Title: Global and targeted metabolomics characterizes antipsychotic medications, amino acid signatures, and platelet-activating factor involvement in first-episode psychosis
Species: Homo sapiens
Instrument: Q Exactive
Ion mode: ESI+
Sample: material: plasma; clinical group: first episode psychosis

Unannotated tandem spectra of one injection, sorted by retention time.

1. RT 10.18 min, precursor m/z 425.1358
m/z=425.1364; i=1000
m/z=56.9651; i=154
m/z=86.0967; i=71
m/z=66.0127; i=40
m/z=111.9776; i=37
m/z=54.0229; i=36
m/z=60.8980; i=36
m/z=56.0839; i=34
m/z=57.8957; i=30

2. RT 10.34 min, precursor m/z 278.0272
m/z=56.9652; i=1000
m/z=250.0058; i=466
m/z=231.9952; i=441
m/z=255.0118; i=112
m/z=236.0724; i=83
m/z=73.9914; i=72
m/z=273.0210; i=37
m/z=101.9323; i=31
m/z=213.9848; i=30
m/z=57.0704; i=27

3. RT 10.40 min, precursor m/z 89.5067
m/z=56.9651; i=1000
m/z=57.9351; i=312
m/z=55.9348; i=280
m/z=72.9372; i=171
m/z=54.9382; i=45
m/z=66.0894; i=42

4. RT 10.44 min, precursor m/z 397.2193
m/z=397.2199; i=1000
m/z=184.0737; i=123
m/z=91.9225; i=62
m/z=56.9652; i=44
m/z=86.0963; i=44
m/z=93.9441; i=31
m/z=71.0735; i=30
m/z=76.9355; i=30

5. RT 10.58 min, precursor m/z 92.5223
m/z=59.9305; i=1000
m/z=52.0186; i=398
m/z=60.9579; i=138
m/z=61.9281; i=102
m/z=62.9294; i=74

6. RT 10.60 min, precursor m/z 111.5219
m/z=57.9351; i=1000
m/z=59.9305; i=429
m/z=104.5924; i=69
m/z=95.4276; i=64
m/z=109.4869; i=61
m/z=95.8115; i=56
m/z=64.0961; i=56
m/z=90.8447; i=54

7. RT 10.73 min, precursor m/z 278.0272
m/z=56.9652; i=1000
m/z=250.0060; i=511
m/z=231.9954; i=500
m/z=255.0112; i=128
m/z=236.0717; i=90
m/z=273.0219; i=69
m/z=74.9755; i=51
m/z=73.9915; i=46
m/z=232.9983; i=37
m/z=213.9846; i=33

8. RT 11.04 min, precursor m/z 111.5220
m/z=57.9351; i=1000
m/z=59.9305; i=500
m/z=74.9379; i=58
m/z=55.0574; i=38

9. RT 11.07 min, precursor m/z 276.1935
m/z=276.1937; i=1000
m/z=236.0714; i=396
m/z=56.9652; i=158
m/z=57.0703; i=70
m/z=192.2180; i=44
m/z=230.8228; i=43
m/z=100.0134; i=42
m/z=109.0154; i=41

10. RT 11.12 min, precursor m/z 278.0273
m/z=56.9652; i=1000
m/z=250.0060; i=532
m/z=231.9952; i=474
m/z=255.0115; i=102
m/z=236.0714; i=102
m/z=73.9913; i=77
m/z=251.0083; i=38
m/z=213.9848; i=37
m/z=273.0211; i=36
m/z=232.9976; i=22

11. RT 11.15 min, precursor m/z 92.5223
m/z=59.9306; i=1000
m/z=52.0186; i=395
m/z=61.9282; i=206
m/z=60.9579; i=169
m/z=62.9293; i=153
m/z=60.9308; i=45
m/z=63.9277; i=36
m/z=56.9650; i=21
m/z=77.9409; i=18
m/z=81.0675; i=16

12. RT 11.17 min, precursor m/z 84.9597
m/z=56.9652; i=1000
m/z=84.9599; i=115
m/z=71.9520; i=115
m/z=53.0026; i=95
m/z=75.0087; i=52
m/z=54.8969; i=44

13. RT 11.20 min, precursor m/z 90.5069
m/z=56.9652; i=1000
m/z=57.9351; i=570
m/z=59.9306; i=200
m/z=55.9347; i=96
m/z=72.9373; i=57

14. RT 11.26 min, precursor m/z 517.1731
m/z=517.1731; i=1000
m/z=104.1072; i=126
m/z=371.7367; i=37
m/z=343.9301; i=36
m/z=389.1171; i=34
m/z=211.0755; i=34
m/z=395.0234; i=33
m/z=247.7499; i=33
m/z=110.1514; i=30

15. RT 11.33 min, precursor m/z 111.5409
m/z=57.9352; i=1000
m/z=59.9306; i=512
m/z=88.0045; i=53
m/z=90.9056; i=51

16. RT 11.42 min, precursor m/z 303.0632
m/z=88.0217; i=1000
m/z=116.0528; i=880
m/z=59.9906; i=817
m/z=303.0639; i=530
m/z=56.9652; i=255
m/z=177.8472; i=56
m/z=204.8414; i=53
m/z=250.8534; i=53

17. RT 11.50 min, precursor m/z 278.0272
m/z=56.9652; i=1000
m/z=250.0058; i=496
m/z=231.9952; i=389
m/z=236.0720; i=114
m/z=255.0115; i=99
m/z=73.9915; i=74
m/z=273.0206; i=39
m/z=213.9844; i=33
m/z=91.9220; i=30
m/z=135.0809; i=26

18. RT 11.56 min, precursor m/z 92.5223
m/z=59.9306; i=1000
m/z=52.0186; i=348
m/z=61.9281; i=189
m/z=62.9294; i=159
m/z=60.9580; i=137
m/z=79.8832; i=46

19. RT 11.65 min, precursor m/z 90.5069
m/z=56.9652; i=1000
m/z=57.9352; i=670
m/z=59.9306; i=254
m/z=72.9373; i=58
m/z=55.9347; i=43

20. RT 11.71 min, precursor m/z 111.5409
m/z=57.9352; i=1000
m/z=59.9306; i=471
m/z=97.0099; i=75
m/z=93.9945; i=44

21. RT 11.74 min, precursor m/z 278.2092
m/z=56.9652; i=1000
m/z=250.0061; i=468
m/z=231.9951; i=406
m/z=278.2104; i=207
m/z=255.0118; i=92
m/z=73.9915; i=90
m/z=95.0856; i=79
m/z=149.0239; i=71
m/z=67.0543; i=41
m/z=236.0717; i=41

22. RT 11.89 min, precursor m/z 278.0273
m/z=56.9652; i=1000
m/z=250.0055; i=438
m/z=231.9952; i=435
m/z=236.0713; i=96
m/z=255.0112; i=90
m/z=73.9914; i=76
m/z=273.0230; i=40
m/z=91.9220; i=36
m/z=51.0233; i=30
m/z=79.0542; i=25

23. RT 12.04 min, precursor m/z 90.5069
m/z=56.9652; i=1000
m/z=57.9352; i=953
m/z=59.9306; i=323
m/z=55.9349; i=74
m/z=72.9375; i=67
m/z=84.9384; i=31

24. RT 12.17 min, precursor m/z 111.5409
m/z=57.9351; i=1000
m/z=59.9305; i=484
m/z=74.9377; i=51
m/z=92.9478; i=33

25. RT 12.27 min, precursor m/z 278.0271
m/z=56.9651; i=1000
m/z=250.0053; i=394
m/z=231.9952; i=379
m/z=255.0111; i=112
m/z=236.0713; i=99
m/z=73.9914; i=94
m/z=273.0233; i=30
m/z=232.0171; i=27
m/z=57.0702; i=27
m/z=251.0718; i=26

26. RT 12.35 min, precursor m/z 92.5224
m/z=59.9306; i=1000
m/z=52.0186; i=347
m/z=61.9282; i=267
m/z=62.9294; i=59
m/z=60.9581; i=50
m/z=60.9308; i=38
m/z=63.9277; i=25
m/z=51.9405; i=25

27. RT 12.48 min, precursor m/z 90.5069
m/z=57.9351; i=1000
m/z=56.9652; i=577
m/z=59.9306; i=360
m/z=55.9346; i=33
m/z=65.0390; i=32

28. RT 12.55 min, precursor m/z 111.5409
m/z=57.9352; i=1000
m/z=59.9306; i=436
m/z=74.9377; i=42
m/z=90.1228; i=31

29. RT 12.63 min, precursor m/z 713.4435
m/z=713.4437; i=1000
m/z=127.0369; i=101
m/z=111.0418; i=94
m/z=184.0733; i=52
m/z=138.8258; i=45
m/z=109.0090; i=42
m/z=70.9351; i=41
m/z=65.0664; i=40
m/z=53.8998; i=37

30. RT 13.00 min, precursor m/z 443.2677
m/z=56.9651; i=1000
m/z=443.2685; i=334
m/z=341.2361; i=251
m/z=359.2480; i=107
m/z=342.2396; i=81
m/z=71.9519; i=45
m/z=323.2249; i=29
m/z=397.2602; i=27
m/z=151.9505; i=23
m/z=114.0916; i=21

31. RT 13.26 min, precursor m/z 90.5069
m/z=57.9352; i=1000
m/z=56.9652; i=424
m/z=59.9306; i=333
m/z=55.9348; i=57
m/z=65.0388; i=40
m/z=72.9373; i=33
m/z=74.9376; i=14
m/z=50.0155; i=12

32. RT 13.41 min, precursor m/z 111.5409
m/z=57.9351; i=1000
m/z=59.9306; i=418
m/z=74.9376; i=107
m/z=91.9227; i=55
m/z=98.0070; i=37
m/z=89.0018; i=30

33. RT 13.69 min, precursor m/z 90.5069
m/z=57.9351; i=1000
m/z=56.9652; i=410
m/z=59.9304; i=273
m/z=55.9347; i=47
m/z=65.0385; i=38
m/z=50.0155; i=28

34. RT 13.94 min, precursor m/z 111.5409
m/z=57.9351; i=1000
m/z=59.9306; i=551
m/z=79.1676; i=40
m/z=77.3948; i=36
m/z=73.9185; i=32
m/z=68.8275; i=32
m/z=78.5897; i=30
m/z=56.8857; i=30

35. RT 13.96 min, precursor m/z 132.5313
m/z=57.9351; i=1000
m/z=59.9306; i=832
m/z=116.9721; i=312
m/z=118.9674; i=268
m/z=115.9641; i=235
m/z=117.9594; i=192
m/z=61.9281; i=66
m/z=74.9377; i=40
m/z=88.0216; i=39
m/z=88.0042; i=34

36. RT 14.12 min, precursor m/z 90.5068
m/z=57.9352; i=1000
m/z=59.9306; i=355
m/z=56.9652; i=273
m/z=55.9348; i=48
m/z=65.0388; i=31
m/z=50.0156; i=24
m/z=67.9705; i=17
m/z=50.9674; i=17

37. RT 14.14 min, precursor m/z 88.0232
m/z=54.9380; i=1000
m/z=71.9404; i=821
m/z=70.0652; i=608

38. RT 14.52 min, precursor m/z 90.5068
m/z=57.9352; i=1000
m/z=59.9306; i=271
m/z=56.9651; i=257
m/z=65.0387; i=53
m/z=55.9347; i=45
m/z=72.9373; i=36
m/z=53.0026; i=29

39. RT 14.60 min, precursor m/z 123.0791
m/z=56.9652; i=1000
m/z=82.0525; i=71
m/z=79.0543; i=70
m/z=50.0156; i=54
m/z=95.0492; i=50
m/z=53.0390; i=38
m/z=51.0233; i=38
m/z=88.0230; i=33
m/z=58.0360; i=29

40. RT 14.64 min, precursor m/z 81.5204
m/z=56.9651; i=1000
m/z=54.0343; i=237
m/z=53.0026; i=118
m/z=79.0545; i=34
m/z=53.0390; i=20
m/z=55.0181; i=16
m/z=55.0376; i=14

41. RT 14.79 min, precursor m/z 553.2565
m/z=553.2571; i=1000
m/z=91.9242; i=107
m/z=104.1068; i=37
m/z=300.3471; i=29
m/z=532.7369; i=27
m/z=115.9184; i=24
m/z=71.0735; i=24
m/z=184.0740; i=24
m/z=172.1652; i=23
m/z=80.9361; i=22

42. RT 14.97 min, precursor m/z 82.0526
m/z=56.0498; i=1000
m/z=54.0342; i=781
m/z=56.9651; i=458
m/z=53.0026; i=75

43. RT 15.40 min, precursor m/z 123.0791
m/z=82.0526; i=1000
m/z=91.9218; i=185
m/z=56.9651; i=175

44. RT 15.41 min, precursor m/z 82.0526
m/z=56.0499; i=1000
m/z=54.0342; i=384
m/z=56.9651; i=31
